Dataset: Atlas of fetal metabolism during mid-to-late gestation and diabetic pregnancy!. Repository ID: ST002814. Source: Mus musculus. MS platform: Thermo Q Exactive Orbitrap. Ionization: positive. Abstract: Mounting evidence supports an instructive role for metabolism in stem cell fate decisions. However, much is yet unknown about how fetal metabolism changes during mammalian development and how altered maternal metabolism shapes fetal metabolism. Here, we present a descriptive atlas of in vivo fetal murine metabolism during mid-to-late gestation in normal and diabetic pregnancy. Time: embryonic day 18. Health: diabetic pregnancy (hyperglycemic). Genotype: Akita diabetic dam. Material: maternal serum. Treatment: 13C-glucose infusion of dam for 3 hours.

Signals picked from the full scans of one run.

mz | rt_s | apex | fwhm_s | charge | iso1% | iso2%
194.153 | 1377 | 2.1e4 | 13 | - | - | -
391.959 | 1377 | 2.1e4 | 191 | - | - | -
376.341 | 1377 | 2.1e4 | 10 | - | - | -
174.148 | 1377 | 2.1e4 | 17 | - | - | -
162.112 | 1377 | 2.0e4 | 20 | - | - | -
212.131 | 1377 | 2.0e4 | 41 | - | - | -
255.231 | 1377 | 1.9e4 | 20 | - | - | -
336.179 | 1377 | 1.9e4 | 17 | - | - | -
161.096 | 1377 | 1.8e4 | 20 | - | - | -
215.015 | 1377 | 1.8e4 | 44 | - | - | -
146.117 | 1377 | 1.8e4 | 24 | - | - | -
232.190 | 1377 | 1.7e4 | 14 | - | - | -
240.170 | 1377 | 1.7e4 | 23 | - | - | -
370.981 | 1377 | 1.6e4 | 301 | - | - | -
616.174 | 1377 | 1.6e4 | 24 | - | - | -
315.148 | 1377 | 1.6e4 | 16 | - | - | -
198.148 | 1377 | 1.6e4 | 20 | - | - | -
213.184 | 1377 | 1.5e4 | 23 | - | - | -
188.164 | 1377 | 1.4e4 | 30 | - | - | -
163.075 | 1377 | 1.4e4 | 27 | - | - | -
212.108 | 1377 | 1.2e4 | 62 | - | - | -
190.143 | 1377 | 9.5e3 | 376 | - | - | -
237.195 | 1380 | 3.4e5 | 17 | 1 | 14 | -
249.195 | 1380 | 2.0e5 | 16 | 1 | 17 | -
238.179 | 1380 | 1.5e5 | 17 | 1 | 16 | -
250.179 | 1380 | 1.3e5 | 17 | - | - | -
158.154 | 1380 | 1.2e5 | 17 | - | - | -
256.263 | 1380 | 1.1e5 | 16 | 1 | 18 | -
224.200 | 1380 | 9.9e4 | 13 | - | - | -
228.232 | 1380 | 8.6e4 | 13 | - | - | -
338.340 | 1380 | 7.3e4 | 16 | 1 | 25 | -
210.185 | 1380 | 6.8e4 | 16 | - | - | -
172.169 | 1380 | 6.6e4 | 13 | - | - | -
200.200 | 1380 | 6.5e4 | 13 | - | - | -
186.185 | 1380 | 5.7e4 | 17 | - | - | -
220.169 | 1380 | 5.6e4 | 13 | - | - | -
225.195 | 1380 | 3.7e4 | 16 | - | - | -
151.086 | 1380 | 3.7e4 | 20 | - | - | -
284.196 | 1380 | 3.4e4 | 69 | - | - | -
231.116 | 1380 | 3.3e4 | 27 | - | - | -
180.101 | 1380 | 3.3e4 | 24 | - | - | -
198.185 | 1380 | 2.9e4 | 13 | - | - | -
144.138 | 1380 | 2.8e4 | 16 | - | - | -
223.180 | 1380 | 2.6e4 | 13 | - | - | -
433.356 | 1380 | 2.4e4 | 20 | - | - | -
241.085 | 1380 | 2.3e4 | 17 | - | - | -
165.102 | 1380 | 2.0e4 | 13 | - | - | -
156.138 | 1380 | 1.8e4 | 20 | - | - | -
170.154 | 1380 | 1.7e4 | 23 | - | - | -
182.117 | 1380 | 1.7e4 | 20 | - | - | -
284.294 | 1380 | 1.6e4 | 17 | - | - | -
91.054 | 1380 | 1.6e4 | 23 | - | - | -
154.122 | 1380 | 1.6e4 | 20 | - | - | -
268.103 | 1380 | 9.2e3 | 184 | - | - | -
169.133 | 1384 | 8.2e4 | 20 | - | - | -
236.073 | 1384 | 5.2e4 | 24 | - | - | -
181.133 | 1384 | 3.7e4 | 13 | - | - | -
236.200 | 1384 | 2.1e4 | 17 | - | - | -
162.091 | 1384 | 2.1e4 | 17 | - | - | -
226.122 | 1384 | 1.7e4 | 17 | - | - | -
178.122 | 1384 | 1.2e4 | 13 | - | - | -
250.190 | 1384 | 1.1e4 | 21 | - | - | -
212.116 | 1384 | 9.9e3 | 65 | - | - | -
179.117 | 1384 | 9.4e3 | 28 | - | - | -
220.132 | 1387 | 1.1e5 | 20 | 1 | 14 | -
202.122 | 1387 | 8.6e4 | 17 | - | - | -
195.185 | 1387 | 2.9e4 | 17 | - | - | -
181.169 | 1387 | 2.5e4 | 17 | - | - | -
245.200 | 1387 | 2.2e4 | 13 | - | - | -
147.076 | 1387 | 1.9e4 | 113 | - | - | -
250.987 | 1387 | 1.6e4 | 13 | - | - | -
139.123 | 1387 | 1.4e4 | 21 | - | - | -
261.195 | 1387 | 1.2e4 | 14 | - | - | -
216.138 | 1387 | 1.2e4 | 13 | - | - | -
175.118 | 1387 | 1.2e4 | 42 | - | - | -
164.107 | 1387 | 1.0e4 | 17 | - | - | -
158.096 | 1391 | 3.3e4 | 21 | - | - | -
226.158 | 1391 | 1.9e4 | 17 | - | - | -
219.148 | 1391 | 1.1e4 | 63 | - | - | -
153.138 | 1391 | 8.0e3 | 14 | - | - | -
246.242 | 1394 | 2.5e5 | 17 | 1 | 14 | -
122.060 | 1394 | 9.7e4 | 24 | - | - | -
218.211 | 1394 | 7.9e4 | 24 | 1 | 14 | -
315.079 | 1394 | 3.2e4 | 28 | - | - | -
184.169 | 1394 | 2.0e4 | 34 | - | - | -
198.091 | 1394 | 1.4e4 | 14 | - | - | -
192.101 | 1394 | 7.1e3 | 14 | - | - | -
293.096 | 1394 | 6.8e3 | 24 | - | - | -
234.090 | 1394 | 5.4e3 | 32 | - | - | -
111.092 | 1394 | 4.9e3 | 14 | - | - | -
144.080 | 1398 | 2.2e4 | 24 | - | - | -
614.569 | 1398 | 8.9e3 | 42 | - | - | -
130.065 | 1398 | 6.0e3 | 28 | - | - | -
198.127 | 1398 | 6.0e3 | 14 | - | - | -
138.066 | 1401 | 2.2e4 | 45 | - | - | -
147.055 | 1404 | 7.3e3 | 24 | - | - | -
390.962 | 1404 | 5.6e3 | 81 | - | - | -
212.063 | 1408 | 2.2e4 | 34 | - | - | -
180.981 | 1408 | 5.2e3 | 75 | - | - | -
392.958 | 1408 | 5.2e3 | 81 | - | - | -
141.127 | 1408 | 3.6e3 | 25 | - | - | -
193.001 | 1412 | 1.6e4 | 156 | - | - | -
194.997 | 1412 | 6.6e3 | 146 | - | - | -
642.600 | 1412 | 5.7e3 | 46 | - | - | -
298.346 | 1412 | 5.6e3 | 39 | - | - | -
138.055 | 1412 | 4.4e3 | 150 | - | - | -
212.111 | 1412 | 4.3e3 | 61 | - | - | -
171.105 | 1412 | 3.6e3 | 25 | - | - | -
178.986 | 1415 | 1.3e4 | 160 | - | - | -
151.032 | 1415 | 6.5e3 | 21 | - | - | -
212.073 | 1415 | 6.1e3 | 32 | - | - | -
193.170 | 1415 | 4.3e3 | 21 | - | - | -
270.314 | 1418 | 7.1e3 | 42 | - | - | -
188.164 | 1418 | 4.2e3 | 68 | - | - | -
199.132 | 1418 | 4.0e3 | 36 | - | - | -
145.985 | 1422 | 6.8e3 | 122 | - | - | -
200.967 | 1422 | 5.0e3 | 139 | - | - | -
213.195 | 1422 | 4.5e3 | 32 | - | - | -
238.154 | 1422 | 4.3e3 | 57 | - | - | -
242.283 | 1426 | 2.2e4 | 50 | - | - | -
171.172 | 1426 | 8.2e3 | 46 | - | - | -
513.943 | 1426 | 3.9e3 | 50 | - | - | -
214.252 | 1429 | 1.8e4 | 57 | - | - | -
295.971 | 1429 | 7.5e3 | 258 | - | - | -
898.781 | 1429 | 4.6e3 | 50 | - | - | -
495.932 | 1429 | 4.3e3 | 115 | - | - | -
388.340 | 1429 | 3.8e3 | 32 | - | - | -
370.184 | 1429 | 3.7e3 | 21 | - | - | -
346.019 | 1433 | 6.7e3 | 103 | - | - | -
873.770 | 1433 | 6.5e3 | 107 | - | - | -
257.221 | 1433 | 4.1e3 | 32 | - | - | -
131.106 | 1436 | 4.4e3 | 89 | - | - | -
141.065 | 1436 | 3.7e3 | 61 | - | - | -
212.174 | 1440 | 2.0e4 | 32 | - | - | -
212.009 | 1440 | 1.5e4 | 39 | - | - | -
297.289 | 1440 | 3.5e3 | 28 | - | - | -
872.767 | 1444 | 1.0e4 | 93 | - | - | -
900.797 | 1444 | 4.6e3 | 72 | - | - | -
922.780 | 1444 | 4.3e3 | 50 | - | - | -
148.096 | 1444 | 3.8e3 | 28 | - | - | -
347.015 | 1444 | 3.7e3 | 39 | - | - | -
874.781 | 1447 | 1.6e4 | 118 | 1 | 66 | -
876.795 | 1447 | 1.0e4 | 122 | 1 | 62 | -
194.154 | 1447 | 5.1e3 | 43 | - | - | -
244.262 | 1447 | 5.0e3 | 39 | - | - | -
500.888 | 1447 | 4.8e3 | 61 | - | - | -
346.008 | 1447 | 4.2e3 | 50 | - | - | -
137.096 | 1447 | 4.1e3 | 85 | - | - | -
468.387 | 1451 | 3.9e3 | 25 | - | - | -
258.205 | 1451 | 3.4e3 | 18 | - | - | -
902.812 | 1454 | 3.6e3 | 46 | - | - | -
265.165 | 1458 | 4.3e3 | 36 | - | - | -
159.065 | 1458 | 3.8e3 | 64 | - | - | -
212.072 | 1461 | 9.0e3 | 18 | - | - | -
164.107 | 1461 | 3.6e3 | 18 | - | - | -
206.088 | 1465 | 3.8e3 | 32 | - | - | -
192.138 | 1465 | 3.8e3 | 29 | - | - | -
316.283 | 1468 | 4.3e3 | 61 | - | - | -
208.154 | 1468 | 4.0e3 | 39 | - | - | -
361.210 | 1468 | 3.3e3 | 36 | - | - | -
225.184 | 1476 | 4.9e3 | 160 | - | - | -
209.060 | 1476 | 4.8e3 | 39 | - | - | -
171.089 | 1476 | 4.6e3 | 32 | - | - | -
370.184 | 1476 | 4.2e3 | 46 | - | - | -
344.033 | 1476 | 3.6e3 | 25 | - | - | -
226.122 | 1479 | 4.0e3 | 25 | - | - | -
245.210 | 1483 | 3.6e3 | 64 | - | - | -
212.103 | 1487 | 8.9e3 | 18 | - | - | -
258.278 | 1487 | 6.0e3 | 64 | - | - | -
327.076 | 1487 | 5.0e3 | 36 | - | - | -
268.153 | 1487 | 4.7e3 | 50 | - | - | -
234.090 | 1487 | 4.6e3 | 54 | - | - | -
237.185 | 1487 | 4.4e3 | 50 | - | - | -
179.106 | 1487 | 4.4e3 | 97 | - | - | -
258.205 | 1487 | 4.4e3 | 40 | - | - | -
331.172 | 1487 | 4.3e3 | 72 | - | - | -
408.366 | 1487 | 4.0e3 | 75 | - | - | -
209.153 | 1490 | 4.9e3 | 129 | - | - | -
198.096 | 1490 | 4.6e3 | 36 | - | - | -
110.071 | 1490 | 4.2e3 | 118 | - | - | -
205.143 | 1490 | 3.9e3 | 65 | - | - | -
241.179 | 1490 | 3.7e3 | 46 | - | - | -
162.091 | 1490 | 3.7e3 | 29 | - | - | -
171.173 | 1494 | 7.6e3 | 75 | - | - | -
168.945 | 1494 | 4.2e3 | 39 | - | - | -
195.137 | 1497 | 4.5e3 | 104 | - | - | -
137.025 | 1497 | 4.1e3 | 104 | - | - | -
124.039 | 1497 | 4.1e3 | 36 | - | - | -
388.340 | 1497 | 3.7e3 | 50 | - | - | -
155.143 | 1501 | 4.5e3 | 143 | - | - | -
246.169 | 1501 | 4.3e3 | 61 | - | - | -
247.226 | 1501 | 4.0e3 | 65 | - | - | -
212.011 | 1505 | 2.3e4 | 18 | - | - | -
251.199 | 1512 | 3.8e3 | 62 | - | - | -
232.190 | 1515 | 3.5e3 | 29 | - | - | -
230.247 | 1519 | 6.4e4 | 43 | 1 | 15 | -
409.243 | 1523 | 7.8e3 | 237 | - | - | -
194.154 | 1523 | 6.1e3 | 54 | - | - | -
185.091 | 1523 | 4.4e3 | 143 | - | - | -
324.143 | 1523 | 4.4e3 | 131 | - | - | -
138.091 | 1523 | 4.3e3 | 132 | - | - | -
304.298 | 1526 | 1.3e4 | 54 | - | - | -
212.135 | 1526 | 6.6e3 | 32 | - | - | -
240.135 | 1526 | 4.6e3 | 78 | - | - | -
452.393 | 1526 | 4.2e3 | 25 | - | - | -
230.117 | 1526 | 3.9e3 | 108 | - | - | -
199.096 | 1526 | 3.5e3 | 32 | - | - | -
141.065 | 1526 | 3.4e3 | 36 | - | - | -
241.179 | 1530 | 4.3e3 | 46 | - | - | -
171.104 | 1533 | 6.1e3 | 103 | - | - | -
140.070 | 1533 | 5.1e3 | 125 | - | - | -
161.117 | 1533 | 5.0e3 | 79 | - | - | -
201.148 | 1533 | 5.0e3 | 136 | - | - | -
200.172 | 1533 | 4.0e3 | 140 | - | - | -
192.138 | 1533 | 3.9e3 | 39 | - | - | -
258.205 | 1533 | 3.8e3 | 32 | - | - | -
262.942 | 1533 | 3.6e3 | 90 | - | - | -
538.010 | 1533 | 3.6e3 | 43 | - | - | -
212.014 | 1537 | 2.4e4 | 32 | - | - | -
212.111 | 1537 | 5.1e3 | 67 | - | - | -
468.387 | 1537 | 4.9e3 | 56 | - | - | -
241.215 | 1537 | 4.4e3 | 39 | - | - | -
204.086 | 1537 | 3.6e3 | 46 | - | - | -
167.081 | 1541 | 5.0e3 | 128 | - | - | -
188.175 | 1541 | 4.0e3 | 31 | - | - | -
230.210 | 1541 | 3.8e3 | 39 | - | - | -
212.011 | 1544 | 3.4e4 | 67 | - | - | -
202.216 | 1544 | 2.8e4 | 35 | - | - | -
188.091 | 1544 | 4.5e3 | 143 | - | - | -
212.175 | 1547 | 3.3e4 | 17 | - | - | -
171.171 | 1547 | 1.2e4 | 39 | - | - | -
228.268 | 1547 | 8.2e3 | 71 | - | - | -
212.073 | 1547 | 6.1e3 | 42 | - | - | -
219.195 | 1547 | 5.3e3 | 178 | - | - | -
143.070 | 1547 | 5.2e3 | 230 | - | - | -
343.204 | 1547 | 4.8e3 | 63 | - | - | -
199.132 | 1547 | 4.1e3 | 67 | - | - | -
215.138 | 1547 | 3.7e3 | 68 | - | - | -
110.060 | 1551 | 4.3e3 | 36 | - | - | -
224.091 | 1551 | 4.0e3 | 56 | - | - | -
410.182 | 1551 | 4.0e3 | 46 | - | - | -
212.114 | 1554 | 7.9e3 | 108 | - | - | -
212.131 | 1558 | 1.9e4 | 24 | - | - | -
226.122 | 1558 | 4.6e3 | 42 | - | - | -
344.033 | 1558 | 4.5e3 | 18 | - | - | -
242.174 | 1558 | 4.5e3 | 153 | - | - | -
185.092 | 1558 | 4.2e3 | 18 | - | - | -
131.106 | 1561 | 3.8e3 | 32 | - | - | -
264.252 | 1565 | 4.6e3 | 35 | - | - | -
196.117 | 1565 | 4.3e3 | 63 | - | - | -
327.076 | 1569 | 6.6e3 | 52 | - | - | -
405.220 | 1569 | 5.4e3 | 265 | - | - | -
247.226 | 1569 | 5.2e3 | 129 | - | - | -
226.097 | 1569 | 5.1e3 | 248 | - | - | -
171.171 | 1572 | 1.2e4 | 101 | - | - | -
91.054 | 1572 | 6.6e3 | 67 | - | - | -
171.106 | 1572 | 5.4e3 | 46 | - | - | -
214.252 | 1572 | 4.9e3 | 102 | - | - | -
262.942 | 1572 | 4.5e3 | 39 | - | - | -
231.158 | 1572 | 4.2e3 | 206 | - | - | -
452.392 | 1572 | 4.1e3 | 39 | - | - | -
212.015 | 1575 | 2.2e4 | 46 | - | - | -
213.195 | 1575 | 7.1e3 | 63 | - | - | -
316.283 | 1575 | 4.7e3 | 85 | - | - | -
268.103 | 1575 | 4.5e3 | 52 | - | - | -
195.137 | 1575 | 4.3e3 | 45 | - | - | -
205.143 | 1575 | 4.2e3 | 59 | - | - | -
209.059 | 1575 | 3.9e3 | 18 | - | - | -
223.168 | 1579 | 4.9e3 | 247 | - | - | -
251.127 | 1579 | 4.9e3 | 196 | - | - | -
408.367 | 1579 | 4.4e3 | 63 | - | - | -
89.071 | 1579 | 4.3e3 | 113 | - | - | -
268.153 | 1579 | 4.2e3 | 102 | - | - | -
433.040 | 1579 | 3.9e3 | 39 | - | - | -
245.210 | 1579 | 3.8e3 | 35 | - | - | -
200.237 | 1582 | 7.7e3 | 95 | - | - | -
214.216 | 1582 | 6.1e3 | 39 | - | - | -
243.194 | 1582 | 4.9e3 | 199 | - | - | -
158.190 | 1586 | 4.2e4 | 63 | 1 | 11 | -
186.221 | 1586 | 3.6e4 | 134 | 1 | 14 | -
174.185 | 1586 | 5.8e3 | 39 | - | - | -
129.091 | 1589 | 4.9e3 | 70 | - | - | -
148.096 | 1589 | 4.4e3 | 78 | - | - | -
212.068 | 1593 | 5.0e3 | 45 | - | - | -
188.175 | 1593 | 4.0e3 | 46 | - | - | -
155.081 | 1597 | 4.2e3 | 42 | - | - | -
237.185 | 1597 | 4.1e3 | 42 | - | - | -
460.032 | 1597 | 3.7e3 | 28 | - | - | -
212.176 | 1600 | 3.6e4 | 70 | - | - | -
137.096 | 1600 | 4.0e3 | 53 | - | - | -
170.154 | 1604 | 4.8e3 | 38 | - | - | -
280.153 | 1604 | 4.2e3 | 21 | - | - | -
212.127 | 1607 | 3.6e4 | 123 | - | - | -
179.106 | 1607 | 4.5e3 | 84 | - | - | -
161.096 | 1607 | 4.4e3 | 66 | - | - | -
131.106 | 1607 | 4.0e3 | 17 | - | - | -
78.956 | 1610 | 4.0e3 | 45 | - | - | -
343.204 | 1614 | 4.8e3 | 32 | - | - | -
104.042 | 1617 | 5.6e3 | 32 | - | - | -
212.059 | 1621 | 3.3e4 | 25 | - | - | -
140.070 | 1621 | 4.8e3 | 49 | - | - | -
119.085 | 1621 | 4.6e3 | 49 | - | - | -
208.154 | 1621 | 3.7e3 | 46 | - | - | -
388.340 | 1625 | 4.4e3 | 56 | - | - | -
231.050 | 1628 | 4.5e3 | 28 | - | - | -
212.009 | 1635 | 1.8e4 | 27 | - | - | -
104.099 | 1635 | 6.1e3 | 115 | - | - | -
138.055 | 1635 | 4.4e3 | 87 | - | - | -
257.221 | 1635 | 4.3e3 | 83 | - | - | -
242.138 | 1635 | 4.0e3 | 35 | - | - | -
118.120 | 1638 | 4.9e3 | 38 | - | - | -
225.184 | 1638 | 4.8e3 | 42 | - | - | -
410.182 | 1638 | 4.3e3 | 62 | - | - | -
142.948 | 1638 | 4.1e3 | 24 | - | - | -
212.090 | 1642 | 7.0e4 | 59 | - | - | -
327.076 | 1642 | 6.0e3 | 41 | - | - | -
306.299 | 1642 | 4.4e3 | 28 | - | - | -
241.215 | 1645 | 4.5e3 | 27 | - | - | -
344.033 | 1645 | 3.8e3 | 24 | - | - | -
212.015 | 1649 | 2.6e4 | 24 | - | - | -
216.231 | 1649 | 4.9e3 | 27 | - | - | -
251.127 | 1652 | 4.9e3 | 52 | - | - | -
205.143 | 1659 | 4.4e3 | 21 | - | - | -
199.132 | 1659 | 4.2e3 | 24 | - | - | -
